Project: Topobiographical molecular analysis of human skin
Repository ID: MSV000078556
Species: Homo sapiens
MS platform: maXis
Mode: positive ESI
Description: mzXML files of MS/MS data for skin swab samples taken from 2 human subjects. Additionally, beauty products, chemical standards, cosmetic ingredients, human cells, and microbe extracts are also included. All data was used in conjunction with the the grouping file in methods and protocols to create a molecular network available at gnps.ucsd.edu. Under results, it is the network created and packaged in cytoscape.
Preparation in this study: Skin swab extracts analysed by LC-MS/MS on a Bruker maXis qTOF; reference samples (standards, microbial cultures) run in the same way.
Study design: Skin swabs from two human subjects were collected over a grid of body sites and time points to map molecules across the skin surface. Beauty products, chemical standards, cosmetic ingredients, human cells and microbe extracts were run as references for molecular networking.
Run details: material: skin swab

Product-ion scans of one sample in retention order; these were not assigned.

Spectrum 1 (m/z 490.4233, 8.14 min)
vs (over 70%)	481.872
s (30 to 70%)	484.850, 484.349, 482.876, 482.370, 214.157, 173.153, 115.112
m (10 to 30%)	483.380, 405.321, 301.213, 272.194, 269.719, 243.180, 233.174, 231.196, 174.156
w (up to 10%)	488.302, 422.345, 414.828, 330.245, 313.274, 270.225, 262.218, 256.146, 185.136, 117.091

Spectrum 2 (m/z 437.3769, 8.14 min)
vs (over 70%)	421.365, 199.148, 175.111, 147.113, 139.113, 107.087, 95.083
s (30 to 70%)	435.347, 419.396, 419.364, 400.323, 391.253, 363.269, 306.789, 287.237, 285.289, 271.251, 266.219, 259.204, 246.137, 215.174, 209.142, 195.122, 191.142, 188.139, 184.130, 175.153, 161.111, 149.092, 137.131, 129.986, 121.099, 119.082, 117.096, 115.053, 109.102

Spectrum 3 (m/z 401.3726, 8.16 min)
vs (over 70%)	291.265, 135.113
s (30 to 70%)	399.319, 383.329, 375.326, 357.235, 338.250, 299.280, 289.211, 260.216, 251.030, 246.224, 245.235, 219.129, 213.164, 207.134, 198.149, 183.120, 176.120, 160.126, 160.086, 151.148, 149.090, 137.131, 133.103, 129.070, 128.062, 123.118, 120.088, 119.086, 109.107, 107.081, 107.048, 105.069, 95.087
m (10 to 30%)	365.321

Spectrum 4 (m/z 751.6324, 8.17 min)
vs (over 70%)	749.489, 748.537, 365.138, 231.201, 173.155, 115.111
s (30 to 70%)	749.090, 748.043, 747.535, 747.045, 746.518, 744.564, 744.087, 732.666, 724.498, 591.479, 589.353, 519.299, 482.384, 425.329, 386.267, 371.270, 357.160, 337.108, 311.919, 295.189, 269.244, 266.076, 233.174, 214.158, 203.162, 171.106, 164.118, 145.130, 117.094

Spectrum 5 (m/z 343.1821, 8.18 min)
vs (over 70%)	163.076
s (30 to 70%)	105.033
m (10 to 30%)	164.080
w (up to 10%)	341.354, 341.261, 324.322, 285.030, 159.028, 151.089, 141.018, 106.034

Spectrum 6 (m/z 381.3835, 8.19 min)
vs (over 70%)	241.193, 228.187, 213.168, 157.107, 145.100, 117.072
s (30 to 70%)	369.773, 338.809, 338.330, 333.313, 311.269, 287.263, 285.255, 275.270, 273.259, 261.270, 255.209, 253.202, 243.052, 227.079, 219.208, 201.160, 199.149, 173.138, 159.114, 157.074, 156.061, 155.104, 149.136, 147.119, 131.088, 128.147, 123.122, 116.066, 109.101, 95.086

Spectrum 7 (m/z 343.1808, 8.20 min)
vs (over 70%)	163.075
s (30 to 70%)	105.034
m (10 to 30%)	164.079
w (up to 10%)	341.358, 341.260, 340.392, 325.307, 311.216, 289.177, 279.050, 224.203, 218.203, 162.077, 160.987, 106.039, 101.058

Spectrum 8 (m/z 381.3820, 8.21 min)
vs (over 70%)	201.163, 145.101, 133.104, 109.102, 105.071
s (30 to 70%)	297.260, 287.277, 273.259, 272.251, 262.263, 241.193, 213.165, 161.131, 142.077, 139.145, 135.117, 129.069, 121.101, 95.087
m (10 to 30%)	325.293, 283.237, 275.303, 269.874, 203.179, 199.149, 186.145, 185.135, 175.150, 161.980, 159.118, 158.102, 149.063, 131.082, 117.070, 115.093, 108.100

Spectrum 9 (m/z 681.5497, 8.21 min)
vs (over 70%)	365.136
s (30 to 70%)	366.140, 337.105
m (10 to 30%)	338.108
w (up to 10%)	681.555, 679.451, 677.968, 671.996, 505.300, 367.143, 339.117, 244.103, 233.177

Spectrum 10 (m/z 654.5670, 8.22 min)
vs (over 70%)	337.106
s (30 to 70%)	338.108, 311.295
m (10 to 30%)	652.469, 651.444, 639.489, 637.487, 339.108, 287.179, 185.037, 175.132, 149.095, 105.034
w (up to 10%)	651.590, 651.524, 570.380, 465.380, 428.360, 425.329, 361.248, 342.269, 314.191, 312.302, 311.332, 310.151, 283.154, 265.165, 250.256, 231.149, 209.047, 205.107, 200.138, 187.150, 166.118, 160.083, 117.090

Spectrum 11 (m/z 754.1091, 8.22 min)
vs (over 70%)	752.076, 751.572
s (30 to 70%)	752.575
m (10 to 30%)	752.516, 751.490, 750.487, 745.538, 743.554, 365.138, 280.910, 233.178, 231.197, 173.157, 119.084, 117.092
w (up to 10%)	738.640, 737.490, 730.079, 727.738, 725.386, 679.433, 618.346, 580.423, 539.910, 469.330, 452.267, 373.241, 371.245, 337.101, 298.739, 257.025, 234.183, 175.131, 157.126, 121.101, 116.117

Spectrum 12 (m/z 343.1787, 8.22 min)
vs (over 70%)	163.076
s (30 to 70%)	164.078, 105.033
m (10 to 30%)	309.207
w (up to 10%)	341.396, 325.196, 251.238, 184.065, 165.083, 164.009, 161.965, 155.000
